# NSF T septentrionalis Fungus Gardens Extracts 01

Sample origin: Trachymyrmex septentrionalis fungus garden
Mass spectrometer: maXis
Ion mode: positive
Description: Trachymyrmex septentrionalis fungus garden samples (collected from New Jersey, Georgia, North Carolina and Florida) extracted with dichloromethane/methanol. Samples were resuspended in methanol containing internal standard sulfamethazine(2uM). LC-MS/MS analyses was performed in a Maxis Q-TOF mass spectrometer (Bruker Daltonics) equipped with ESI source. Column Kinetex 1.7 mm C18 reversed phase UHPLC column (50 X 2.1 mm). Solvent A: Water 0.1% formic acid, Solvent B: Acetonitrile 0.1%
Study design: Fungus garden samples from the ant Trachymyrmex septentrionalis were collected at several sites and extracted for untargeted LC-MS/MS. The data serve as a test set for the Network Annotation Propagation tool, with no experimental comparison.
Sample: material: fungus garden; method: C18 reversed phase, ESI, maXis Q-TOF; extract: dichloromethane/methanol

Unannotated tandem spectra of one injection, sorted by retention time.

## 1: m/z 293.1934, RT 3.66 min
193.122 / 370, 201.110 / 222, 212.096 / 430,
224.031 / 270, 230.109 / 750, 248.115 / 999,
249.120 / 311, 251.961 / 225, 257.116 / 595,
263.170 / 256

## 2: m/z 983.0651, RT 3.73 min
320.978 / 175, 374.184 / 172, 436.356 / 172,
667.862 / 199, 770.803 / 204, 783.533 / 211,
797.580 / 165, 806.750 / 169, 922.013 / 999,
942.702 / 172

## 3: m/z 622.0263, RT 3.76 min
269.168 / 109, 291.099 / 104, 503.155 / 87,
540.003 / 126, 540.040 / 90, 554.759 / 135,
561.245 / 82, 574.579 / 97, 588.294 / 90,
622.032 / 999

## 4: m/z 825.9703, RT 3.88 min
399.239 / 148, 406.205 / 143, 426.108 / 171,
526.807 / 202, 553.166 / 146, 587.172 / 127,
655.206 / 148, 721.629 / 146, 822.021 / 168,
825.967 / 999

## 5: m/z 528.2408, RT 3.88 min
183.048 / 185, 250.080 / 197, 299.130 / 129,
316.049 / 136, 382.249 / 142, 398.169 / 341,
420.134 / 132, 475.155 / 144, 507.250 / 144,
528.244 / 999

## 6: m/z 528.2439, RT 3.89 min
222.086 / 171, 231.086 / 141, 250.087 / 172,
258.076 / 136, 325.029 / 154, 394.036 / 134,
398.172 / 139, 422.031 / 136, 510.223 / 145,
528.246 / 999

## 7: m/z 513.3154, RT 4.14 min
205.087 / 96, 238.869 / 95, 325.192 / 96,
335.244 / 94, 346.983 / 114, 359.188 / 106,
388.271 / 119, 408.250 / 96, 490.262 / 120,
513.317 / 999

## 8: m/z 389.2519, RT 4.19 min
190.824 / 863, 237.025 / 545, 259.085 / 825,
260.066 / 643, 275.118 / 742, 296.993 / 545,
315.230 / 515, 315.882 / 568, 316.968 / 870,
387.236 / 999

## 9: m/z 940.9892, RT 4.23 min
427.194 / 908, 434.116 / 838, 600.593 / 858,
634.688 / 868, 638.125 / 919, 689.073 / 999,
713.658 / 888, 747.597 / 848, 760.086 / 848,
902.017 / 898

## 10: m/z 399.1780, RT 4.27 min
212.026 / 223, 227.054 / 201, 241.129 / 199,
241.159 / 201, 247.948 / 207, 295.198 / 254,
301.179 / 284, 335.198 / 255, 337.265 / 286,
399.180 / 999

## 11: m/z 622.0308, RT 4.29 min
170.037 / 152, 193.122 / 210, 246.922 / 157,
333.171 / 142, 365.185 / 157, 463.103 / 150,
463.992 / 135, 489.064 / 266, 540.004 / 284,
622.025 / 999

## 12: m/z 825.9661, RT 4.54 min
251.054 / 150, 454.337 / 167, 507.170 / 154,
513.134 / 182, 562.135 / 150, 757.917 / 182,
777.193 / 180, 822.011 / 179, 823.007 / 206,
825.964 / 999

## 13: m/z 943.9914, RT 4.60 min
334.985 / 93, 365.011 / 117, 450.219 / 78,
452.990 / 81, 463.825 / 85, 501.376 / 78,
609.555 / 101, 624.521 / 95, 941.049 / 110,
943.995 / 999

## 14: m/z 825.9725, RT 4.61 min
283.137 / 182, 338.099 / 170, 467.897 / 194,
491.283 / 199, 514.618 / 236, 518.177 / 178,
780.869 / 197, 799.273 / 178, 823.005 / 184,
825.961 / 999

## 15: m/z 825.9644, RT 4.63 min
264.925 / 205, 356.231 / 179, 478.934 / 173,
573.316 / 171, 605.172 / 240, 655.834 / 220,
656.561 / 195, 688.318 / 212, 690.003 / 187,
825.969 / 999

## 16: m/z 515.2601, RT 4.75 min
177.060 / 174, 257.077 / 141, 279.216 / 184,
355.187 / 151, 357.001 / 151, 409.279 / 127,
437.047 / 133, 481.258 / 130, 513.313 / 135,
515.260 / 999

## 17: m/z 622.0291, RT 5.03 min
232.069 / 96, 259.899 / 152, 298.002 / 131,
338.180 / 112, 352.812 / 132, 433.072 / 97,
476.004 / 97, 488.197 / 104, 558.007 / 135,
622.034 / 999

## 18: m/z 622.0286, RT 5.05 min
269.123 / 178, 334.015 / 186, 388.883 / 178,
411.340 / 150, 455.998 / 198, 475.018 / 223,
478.013 / 153, 511.012 / 167, 619.294 / 151,
622.027 / 999

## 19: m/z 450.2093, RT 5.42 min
188.141 / 400, 206.153 / 177, 210.125 / 182,
221.119 / 111, 256.887 / 119, 310.197 / 131,
330.166 / 551, 356.939 / 111, 390.189 / 999,
450.208 / 651

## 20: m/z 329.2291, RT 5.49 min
195.005 / 125, 198.073 / 93, 225.010 / 219,
231.089 / 125, 313.192 / 144, 327.214 / 52,
329.229 / 999

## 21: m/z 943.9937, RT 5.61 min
282.949 / 135, 366.938 / 148, 374.059 / 118,
395.479 / 174, 480.476 / 178, 508.490 / 149,
547.013 / 135, 617.063 / 149, 921.998 / 172,
943.992 / 999

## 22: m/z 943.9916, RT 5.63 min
169.033 / 97, 193.134 / 98, 267.083 / 92,
307.173 / 101, 338.994 / 124, 482.085 / 95,
655.134 / 107, 699.214 / 92, 941.628 / 98,
943.998 / 999

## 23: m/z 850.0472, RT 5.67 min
355.077 / 98, 356.089 / 85, 410.347 / 42,
561.148 / 121, 629.283 / 41, 675.968 / 46,
788.143 / 40, 808.000 / 999, 809.002 / 148,
847.180 / 41

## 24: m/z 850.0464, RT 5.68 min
355.076 / 172, 356.077 / 50, 532.975 / 43,
561.135 / 138, 562.144 / 74, 667.145 / 53,
807.999 / 999, 808.992 / 126, 809.998 / 51,
847.177 / 56

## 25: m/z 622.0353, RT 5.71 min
205.084 / 154, 245.148 / 103, 288.078 / 141,
402.053 / 111, 441.678 / 123, 486.154 / 110,
486.259 / 128, 498.907 / 123, 508.448 / 108,
622.030 / 999

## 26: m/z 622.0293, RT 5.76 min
170.115 / 163, 171.121 / 193, 181.102 / 172,
197.111 / 210, 318.202 / 160, 333.256 / 170,
472.731 / 195, 503.925 / 216, 546.863 / 161,
622.032 / 999

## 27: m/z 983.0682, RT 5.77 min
268.225 / 153, 363.151 / 191, 379.046 / 155,
409.182 / 198, 539.528 / 164, 607.123 / 193,
711.292 / 155, 731.240 / 187, 922.003 / 999,
923.019 / 230

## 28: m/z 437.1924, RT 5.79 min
183.073 / 129, 254.998 / 111, 258.150 / 102,
265.088 / 82, 287.080 / 81, 304.169 / 78,
315.074 / 74, 343.185 / 111, 343.996 / 93,
437.198 / 999

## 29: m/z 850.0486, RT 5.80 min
437.193 / 999, 438.199 / 228, 439.201 / 36,
808.001 / 252, 808.996 / 45

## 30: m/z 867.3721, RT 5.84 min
358.174 / 36, 437.193 / 141, 453.165 / 999,
454.174 / 351, 455.171 / 106, 460.226 / 28,
485.510 / 30, 531.129 / 29, 809.357 / 33,
867.364 / 27

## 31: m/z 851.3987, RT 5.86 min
368.998 / 28, 392.843 / 29, 437.194 / 999,
438.197 / 107, 439.199 / 49, 602.473 / 28,
675.981 / 31, 808.000 / 954, 809.002 / 215,
810.026 / 38

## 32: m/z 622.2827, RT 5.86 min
240.171 / 453, 424.266 / 201, 477.988 / 201,
502.236 / 866, 503.246 / 283, 521.081 / 231,
556.199 / 249, 562.258 / 935, 563.273 / 231,
622.277 / 999

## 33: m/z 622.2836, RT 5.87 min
240.173 / 338, 311.208 / 173, 320.929 / 215,
398.191 / 189, 464.986 / 169, 498.052 / 171,
502.244 / 373, 562.265 / 999, 563.269 / 490,
622.276 / 921

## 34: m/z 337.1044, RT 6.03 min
193.049 / 164, 194.990 / 172, 204.134 / 177,
224.132 / 274, 256.262 / 349, 260.162 / 147,
268.928 / 162, 294.113 / 150, 335.146 / 147,
337.102 / 999

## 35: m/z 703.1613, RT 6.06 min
266.190 / 168, 267.057 / 87, 337.118 / 95,
353.066 / 78, 389.046 / 343, 391.039 / 130,
407.056 / 999, 408.055 / 91, 409.054 / 282,
618.993 / 77

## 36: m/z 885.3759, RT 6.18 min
182.974 / 193, 487.593 / 202, 503.001 / 184,
525.080 / 164, 616.987 / 175, 763.175 / 184,
825.351 / 479, 826.352 / 285, 827.344 / 168,
885.366 / 999

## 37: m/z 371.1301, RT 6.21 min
259.053 / 130, 274.069 / 114, 285.094 / 118,
317.143 / 544, 335.155 / 699, 336.153 / 142,
353.163 / 999, 353.282 / 111, 354.097 / 134,
354.156 / 145

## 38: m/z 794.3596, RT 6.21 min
229.128 / 89, 279.230 / 101, 292.201 / 91,
444.252 / 86, 479.092 / 91, 520.155 / 87,
734.331 / 587, 735.338 / 251, 792.542 / 125,
794.353 / 999

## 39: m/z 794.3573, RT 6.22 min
251.164 / 67, 444.232 / 83, 525.313 / 92,
573.016 / 72, 658.942 / 89, 734.323 / 341,
735.345 / 87, 736.349 / 70, 774.415 / 73,
794.357 / 999

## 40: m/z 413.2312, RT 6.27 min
203.074 / 112, 221.034 / 143, 240.997 / 92,
262.136 / 110, 310.097 / 160, 316.991 / 88,
321.188 / 92, 334.876 / 99, 411.310 / 119,
413.227 / 999

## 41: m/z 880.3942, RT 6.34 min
202.980 / 135, 312.044 / 97, 355.187 / 104,
412.171 / 93, 523.357 / 98, 715.388 / 122,
762.356 / 132, 820.375 / 342, 821.378 / 134,
880.392 / 999

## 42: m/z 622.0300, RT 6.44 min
209.115 / 145, 243.019 / 225, 360.978 / 162,
416.954 / 177, 517.173 / 164, 536.582 / 149,
559.001 / 189, 577.035 / 191, 603.334 / 194,
622.023 / 999

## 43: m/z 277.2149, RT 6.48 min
165.087 / 31, 183.066 / 48, 194.087 / 88,
195.091 / 113, 209.108 / 57, 219.203 / 42,
224.128 / 999, 235.176 / 35, 266.862 / 56,
274.082 / 48

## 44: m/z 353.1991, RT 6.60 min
182.116 / 352, 200.137 / 145, 225.135 / 129,
235.064 / 121, 294.963 / 111, 299.038 / 166,
317.172 / 455, 335.188 / 999, 337.209 / 101,
353.203 / 462

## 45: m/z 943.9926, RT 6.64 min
281.138 / 170, 515.903 / 170, 541.052 / 194,
546.274 / 158, 598.840 / 166, 601.357 / 176,
698.814 / 164, 791.086 / 128, 895.043 / 148,
943.990 / 999

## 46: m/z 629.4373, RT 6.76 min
317.209 / 999, 318.217 / 299, 319.188 / 253,
333.138 / 175, 351.186 / 357, 352.179 / 161,
380.077 / 195, 443.143 / 190, 542.215 / 193,
554.151 / 173

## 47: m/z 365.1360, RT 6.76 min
178.129 / 159, 238.250 / 106, 300.083 / 90,
314.185 / 88, 327.138 / 65, 333.185 / 79,
335.159 / 127, 351.191 / 157, 363.127 / 113,
365.138 / 999

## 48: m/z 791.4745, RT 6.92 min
228.203 / 74, 331.241 / 101, 333.089 / 75,
393.178 / 75, 394.323 / 85, 411.045 / 115,
454.960 / 75, 695.347 / 80, 705.119 / 92,
791.473 / 999

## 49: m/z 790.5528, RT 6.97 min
221.193 / 78, 227.198 / 999, 228.202 / 162,
239.232 / 89, 352.992 / 98, 449.144 / 88,
540.155 / 82, 623.152 / 83, 657.441 / 88,
679.157 / 99

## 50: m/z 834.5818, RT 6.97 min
201.163 / 209, 227.199 / 999, 369.241 / 146,
399.241 / 163, 468.082 / 191, 508.118 / 171,
540.250 / 148, 579.212 / 155, 793.291 / 182,
805.496 / 152

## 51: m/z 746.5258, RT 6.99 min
185.135 / 91, 227.201 / 999, 228.209 / 127,
229.203 / 85, 301.145 / 98, 373.228 / 94,
403.905 / 82, 431.205 / 90, 618.702 / 97,
715.275 / 98

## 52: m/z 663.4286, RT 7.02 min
217.110 / 132, 235.131 / 118, 353.192 / 241,
353.264 / 131, 371.213 / 223, 396.221 / 121,
402.094 / 167, 590.396 / 119, 661.446 / 147,
663.429 / 999

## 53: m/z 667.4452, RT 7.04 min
211.067 / 328, 229.074 / 597, 247.086 / 999,
248.097 / 112, 261.101 / 281, 335.188 / 633,
353.200 / 910, 354.201 / 255, 371.211 / 616,
372.211 / 207

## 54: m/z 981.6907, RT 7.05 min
211.063 / 134, 229.074 / 367, 247.086 / 999,
248.087 / 137, 335.185 / 309, 353.198 / 756,
354.203 / 226, 371.213 / 980, 372.210 / 163,
507.297 / 177

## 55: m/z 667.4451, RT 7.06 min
211.062 / 250, 217.074 / 282, 225.930 / 182,
229.077 / 516, 247.088 / 708, 263.101 / 197,
353.196 / 999, 354.199 / 314, 371.211 / 423,
372.213 / 319

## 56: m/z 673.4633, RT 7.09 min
217.078 / 117, 229.080 / 999, 230.084 / 263,
320.226 / 128, 341.202 / 258, 342.206 / 153,
359.217 / 369, 371.213 / 116, 577.565 / 167,
654.439 / 115

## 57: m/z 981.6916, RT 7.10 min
229.074 / 999, 247.084 / 733, 335.190 / 634,
336.191 / 173, 341.207 / 171, 353.198 / 839,
354.202 / 273, 371.211 / 508, 372.210 / 255,
653.413 / 181

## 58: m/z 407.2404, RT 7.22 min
185.120 / 163, 189.068 / 169, 225.039 / 165,
235.089 / 245, 246.063 / 144, 295.117 / 260,
335.184 / 144, 347.222 / 356, 371.207 / 174,
407.243 / 999

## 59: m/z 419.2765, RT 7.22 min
293.137 / 82, 340.169 / 118, 365.002 / 67,
383.380 / 65, 393.194 / 118, 398.195 / 64,
403.170 / 97, 411.205 / 64, 417.393 / 82,
419.276 / 999

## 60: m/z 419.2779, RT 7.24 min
200.986 / 101, 241.193 / 272, 242.199 / 122,
260.064 / 138, 270.986 / 154, 293.178 / 113,
313.019 / 106, 325.057 / 104, 336.974 / 123,
419.275 / 999

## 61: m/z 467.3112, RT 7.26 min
195.107 / 133, 218.995 / 101, 249.004 / 99,
255.123 / 105, 262.896 / 129, 291.224 / 112,
311.251 / 141, 339.118 / 92, 353.860 / 96,
467.313 / 999

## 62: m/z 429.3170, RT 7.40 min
245.924 / 62, 258.923 / 67, 260.841 / 57,
313.206 / 62, 323.228 / 63, 324.316 / 60,
381.323 / 65, 391.175 / 62, 427.326 / 60,
429.322 / 999

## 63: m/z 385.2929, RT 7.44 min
174.082 / 159, 241.138 / 162, 255.204 / 130,
268.144 / 81, 292.050 / 94, 307.157 / 107,
307.183 / 99, 324.318 / 113, 330.038 / 147,
385.292 / 999

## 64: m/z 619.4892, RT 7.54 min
189.162 / 156, 255.070 / 165, 311.260 / 242,
319.228 / 159, 321.120 / 227, 321.239 / 999,
322.248 / 221, 383.277 / 167, 489.158 / 169,
554.182 / 163

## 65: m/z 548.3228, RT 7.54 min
207.143 / 342, 235.150 / 187, 252.161 / 277,
279.957 / 195, 284.198 / 231, 287.269 / 185,
376.172 / 332, 488.309 / 687, 546.425 / 195,
548.322 / 999

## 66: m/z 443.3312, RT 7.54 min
189.165 / 52, 237.104 / 61, 239.174 / 53,
249.186 / 46, 254.999 / 58, 255.237 / 84,
276.211 / 49, 321.241 / 46, 337.205 / 58,
443.335 / 999

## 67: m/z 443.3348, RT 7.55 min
191.106 / 41, 192.144 / 41, 197.132 / 40,
203.215 / 45, 217.189 / 46, 231.138 / 44,
328.806 / 35, 340.318 / 64, 355.224 / 38,
443.334 / 999

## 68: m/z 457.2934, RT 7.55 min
224.124 / 99, 319.193 / 94, 343.224 / 82,
365.153 / 119, 413.169 / 86, 429.304 / 97,
437.211 / 104, 438.301 / 102, 442.299 / 82,
457.288 / 999

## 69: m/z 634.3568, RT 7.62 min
260.157 / 158, 278.171 / 158, 320.182 / 192,
337.207 / 173, 363.203 / 258, 514.314 / 154,
539.173 / 175, 574.336 / 999, 575.341 / 267,
634.360 / 986

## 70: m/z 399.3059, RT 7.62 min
188.040 / 80, 193.049 / 112, 227.105 / 75,
235.126 / 84, 275.114 / 75, 286.112 / 114,
353.255 / 97, 380.316 / 76, 397.235 / 214,
399.304 / 999

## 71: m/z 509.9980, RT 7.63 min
206.123 / 162, 217.122 / 185, 231.150 / 274,
235.133 / 145, 276.157 / 825, 294.171 / 999,
295.172 / 213, 336.177 / 674, 443.844 / 149,
508.343 / 278

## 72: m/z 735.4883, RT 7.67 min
256.240 / 84, 271.090 / 98, 324.745 / 80,
377.267 / 111, 378.267 / 112, 410.918 / 108,
434.188 / 79, 520.443 / 88, 521.280 / 80,
735.488 / 999

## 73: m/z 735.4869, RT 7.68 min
203.029 / 167, 271.097 / 124, 356.334 / 119,
377.262 / 274, 378.267 / 139, 383.225 / 125,
403.063 / 135, 701.399 / 138, 713.479 / 158,
735.481 / 999

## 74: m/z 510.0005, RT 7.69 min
225.147 / 74, 237.156 / 78, 242.154 / 69,
267.205 / 91, 365.146 / 82, 380.292 / 81,
400.669 / 69, 507.275 / 999, 507.338 / 61,
508.275 / 753

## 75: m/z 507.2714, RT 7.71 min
196.860 / 20, 217.044 / 25, 249.170 / 22,
300.211 / 23, 309.138 / 29, 337.213 / 20,
449.314 / 23, 504.288 / 20, 504.333 / 31,
507.273 / 999

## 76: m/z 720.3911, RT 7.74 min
221.084 / 154, 269.174 / 161, 283.263 / 204,
287.180 / 246, 332.223 / 159, 577.527 / 186,
660.374 / 561, 661.377 / 250, 701.396 / 285,
720.392 / 999

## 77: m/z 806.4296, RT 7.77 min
312.200 / 250, 355.103 / 142, 429.290 / 156,
475.182 / 146, 519.295 / 151, 634.278 / 220,
638.036 / 166, 746.409 / 351, 770.423 / 131,
806.430 / 999

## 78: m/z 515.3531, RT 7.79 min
215.140 / 138, 239.088 / 161, 255.070 / 178,
263.233 / 162, 301.139 / 127, 318.943 / 137,
380.048 / 124, 395.466 / 146, 447.287 / 118,
515.355 / 999

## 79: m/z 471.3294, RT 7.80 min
239.141 / 76, 246.902 / 73, 257.061 / 99,
272.905 / 99, 302.138 / 83, 330.977 / 93,
341.231 / 65, 400.292 / 72, 454.333 / 75,
471.331 / 999

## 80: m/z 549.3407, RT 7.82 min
304.734 / 109, 339.256 / 122, 353.310 / 111,
386.130 / 114, 478.238 / 130, 479.240 / 136,
513.317 / 166, 523.296 / 116, 546.396 / 117,
549.342 / 999

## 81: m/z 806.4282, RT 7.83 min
266.200 / 166, 337.981 / 144, 398.875 / 185,
463.216 / 163, 492.266 / 179, 507.353 / 161,
686.388 / 168, 746.400 / 308, 747.410 / 169,
806.427 / 999

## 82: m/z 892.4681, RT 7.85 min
332.137 / 76, 424.199 / 113, 443.240 / 108,
543.243 / 76, 561.347 / 75, 832.423 / 98,
832.462 / 158, 833.468 / 103, 834.456 / 74,
892.468 / 999

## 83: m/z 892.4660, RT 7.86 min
398.229 / 159, 439.143 / 116, 462.920 / 103,
506.192 / 116, 568.202 / 107, 773.446 / 139,
832.440 / 108, 836.479 / 111, 889.626 / 107,
892.465 / 999

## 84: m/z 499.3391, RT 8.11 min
194.094 / 235, 206.154 / 191, 211.093 / 180,
285.111 / 146, 311.301 / 132, 323.313 / 189,
396.104 / 131, 403.790 / 153, 497.293 / 269,
499.344 / 999

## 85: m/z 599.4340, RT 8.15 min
179.104 / 48, 255.094 / 50, 304.161 / 52,
319.191 / 385, 337.160 / 46, 337.203 / 999,
338.208 / 133, 339.210 / 55, 355.218 / 78,
467.315 / 51

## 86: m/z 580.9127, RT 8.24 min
185.019 / 335, 233.073 / 391, 306.194 / 405,
310.289 / 339, 366.335 / 999, 389.252 / 471,
429.291 / 377, 447.313 / 356, 448.305 / 321,
505.338 / 349

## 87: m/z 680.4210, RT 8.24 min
193.124 / 327, 221.112 / 293, 221.175 / 337,
225.109 / 289, 340.117 / 286, 383.333 / 276,
391.967 / 276, 438.243 / 279, 567.229 / 269,
680.422 / 999

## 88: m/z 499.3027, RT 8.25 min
181.123 / 50, 190.064 / 26, 208.138 / 39,
235.957 / 38, 236.129 / 127, 262.789 / 25,
317.157 / 32, 391.028 / 27, 467.046 / 34,
499.304 / 999

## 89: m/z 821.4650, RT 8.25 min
166.142 / 46, 243.199 / 33, 315.190 / 36,
338.276 / 47, 344.227 / 38, 672.252 / 39,
766.399 / 34, 767.359 / 34, 818.554 / 34,
821.466 / 999

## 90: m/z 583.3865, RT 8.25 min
183.099 / 106, 219.068 / 101, 260.104 / 88,
280.159 / 89, 348.216 / 89, 359.014 / 123,
524.359 / 98, 563.394 / 87, 581.537 / 156,
583.389 / 999

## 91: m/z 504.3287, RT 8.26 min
203.066 / 150, 208.132 / 187, 236.124 / 434,
336.149 / 233, 392.201 / 527, 395.171 / 246,
422.266 / 146, 443.944 / 151, 444.318 / 192,
504.326 / 999

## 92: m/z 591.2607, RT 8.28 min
234.149 / 70, 418.212 / 94, 478.245 / 49,
487.252 / 38, 530.343 / 83, 531.231 / 80,
532.247 / 171, 589.243 / 44, 589.348 / 40,
591.260 / 999

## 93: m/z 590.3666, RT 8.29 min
207.139 / 288, 234.147 / 387, 280.152 / 169,
418.222 / 165, 470.318 / 165, 478.237 / 146,
530.343 / 574, 531.362 / 151, 533.264 / 248,
590.363 / 999

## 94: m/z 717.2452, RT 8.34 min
184.105 / 185, 269.157 / 269, 283.264 / 999,
285.145 / 177, 364.278 / 173, 576.510 / 187,
630.971 / 203, 659.286 / 927, 660.294 / 680,
661.279 / 221

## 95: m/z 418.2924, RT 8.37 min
184.124 / 125, 304.153 / 48, 306.163 / 225,
307.167 / 136, 418.291 / 999

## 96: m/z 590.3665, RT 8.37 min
262.141 / 237, 277.147 / 230, 280.150 / 472,
418.223 / 303, 504.338 / 318, 530.335 / 430,
531.349 / 288, 533.254 / 999, 588.373 / 428,
590.361 / 850

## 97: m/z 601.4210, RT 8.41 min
229.145 / 641, 313.194 / 361, 409.268 / 395,
447.293 / 999, 505.330 / 753, 527.971 / 472,
543.373 / 631, 544.372 / 783, 563.389 / 385,
564.387 / 334

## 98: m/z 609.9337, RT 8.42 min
209.152 / 230, 238.197 / 311, 308.908 / 241,
336.147 / 265, 389.247 / 273, 487.321 / 550,
505.317 / 281, 547.349 / 336, 563.370 / 455,
607.254 / 999

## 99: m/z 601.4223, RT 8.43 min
260.111 / 295, 313.196 / 386, 371.220 / 281,
389.257 / 626, 447.290 / 999, 491.261 / 273,
505.353 / 337, 521.403 / 472, 543.374 / 922,
598.461 / 524

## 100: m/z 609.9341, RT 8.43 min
311.167 / 285, 311.226 / 282, 332.211 / 353,
447.291 / 524, 563.370 / 324, 606.407 / 379,
607.256 / 999, 607.371 / 316, 608.253 / 871,
608.357 / 490

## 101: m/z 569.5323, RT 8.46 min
216.130 / 51, 281.135 / 74, 313.204 / 211,
314.210 / 83, 317.250 / 82, 331.212 / 321,
333.254 / 82, 349.226 / 49, 551.521 / 71,
569.530 / 999

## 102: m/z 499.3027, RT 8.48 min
236.125 / 12, 251.122 / 12, 254.140 / 12,
275.200 / 12, 335.219 / 162, 336.214 / 22,
337.226 / 22, 390.186 / 17, 483.353 / 13,
499.303 / 999

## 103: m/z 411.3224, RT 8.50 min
173.093 / 508, 174.107 / 164, 175.108 / 355,
175.155 / 171, 189.129 / 458, 191.105 / 999,
205.117 / 157, 227.124 / 182, 241.157 / 260,
393.308 / 570

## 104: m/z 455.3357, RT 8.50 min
213.083 / 120, 229.144 / 147, 231.141 / 105,
341.302 / 128, 366.327 / 108, 399.285 / 186,
411.344 / 176, 437.355 / 118, 438.368 / 153,
455.339 / 999

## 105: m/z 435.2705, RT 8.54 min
209.131 / 166, 237.194 / 85, 285.096 / 188,
314.219 / 155, 323.151 / 447, 324.148 / 170,
325.143 / 95, 352.273 / 168, 417.262 / 111,
435.266 / 999

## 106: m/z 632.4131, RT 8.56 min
327.225 / 261, 337.240 / 71, 349.201 / 109,
460.268 / 238, 520.276 / 97, 572.393 / 510,
573.400 / 136, 629.429 / 162, 630.393 / 104,
632.415 / 999

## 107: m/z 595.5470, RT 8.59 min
325.262 / 68, 331.306 / 82, 343.268 / 86,
344.271 / 38, 559.479 / 38, 577.535 / 105,
578.533 / 96, 593.357 / 56, 593.408 / 37,
595.544 / 999

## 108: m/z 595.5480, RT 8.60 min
218.128 / 146, 219.119 / 131, 235.130 / 228,
325.260 / 252, 539.371 / 127, 577.547 / 304,
593.274 / 219, 593.402 / 142, 593.443 / 136,
595.549 / 999

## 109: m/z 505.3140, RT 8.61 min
191.143 / 999, 192.143 / 264, 229.140 / 205,
232.170 / 189, 237.113 / 892, 237.977 / 205,
238.113 / 214, 250.212 / 203, 450.156 / 241,
505.313 / 752

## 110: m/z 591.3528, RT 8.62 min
235.135 / 487, 247.212 / 219, 263.123 / 196,
281.133 / 245, 322.162 / 359, 368.168 / 276,
419.205 / 239, 531.332 / 999, 535.300 / 175,
591.346 / 420

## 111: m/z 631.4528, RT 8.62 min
247.249 / 188, 335.222 / 224, 395.225 / 155,
447.296 / 178, 505.331 / 250, 518.286 / 190,
572.390 / 238, 601.329 / 162, 629.433 / 421,
631.453 / 999

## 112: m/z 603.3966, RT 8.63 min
250.142 / 123, 322.211 / 132, 339.219 / 127,
363.261 / 83, 431.247 / 85, 533.292 / 88,
543.384 / 282, 544.383 / 247, 601.408 / 90,
603.398 / 999

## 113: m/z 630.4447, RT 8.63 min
299.051 / 424, 308.147 / 794, 312.943 / 371,
389.254 / 999, 429.284 / 508, 453.302 / 363,
505.329 / 505, 506.339 / 526, 603.397 / 448,
630.437 / 540

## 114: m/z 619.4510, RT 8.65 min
221.120 / 115, 273.185 / 109, 279.190 / 97,
310.304 / 219, 337.177 / 102, 366.243 / 97,
371.218 / 97, 528.975 / 102, 617.415 / 999,
617.474 / 195

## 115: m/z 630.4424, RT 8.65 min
233.183 / 379, 317.995 / 442, 389.256 / 540,
389.284 / 361, 447.293 / 999, 463.296 / 379,
505.341 / 647, 545.377 / 540, 563.362 / 427,
572.399 / 444

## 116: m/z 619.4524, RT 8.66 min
183.181 / 164, 217.121 / 116, 310.322 / 184,
363.191 / 111, 374.068 / 112, 384.195 / 179,
416.168 / 114, 451.326 / 270, 558.371 / 248,
617.420 / 999

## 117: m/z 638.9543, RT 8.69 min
171.956 / 418, 217.081 / 384, 389.248 / 608,
447.294 / 999, 550.260 / 484, 554.410 / 401,
579.254 / 662, 580.261 / 805, 607.273 / 545,
621.264 / 759

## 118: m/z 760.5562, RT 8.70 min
184.074 / 932, 245.224 / 417, 272.259 / 782,
273.222 / 486, 275.237 / 439, 278.251 / 440,
290.249 / 999, 308.258 / 463, 436.337 / 464,
545.475 / 406
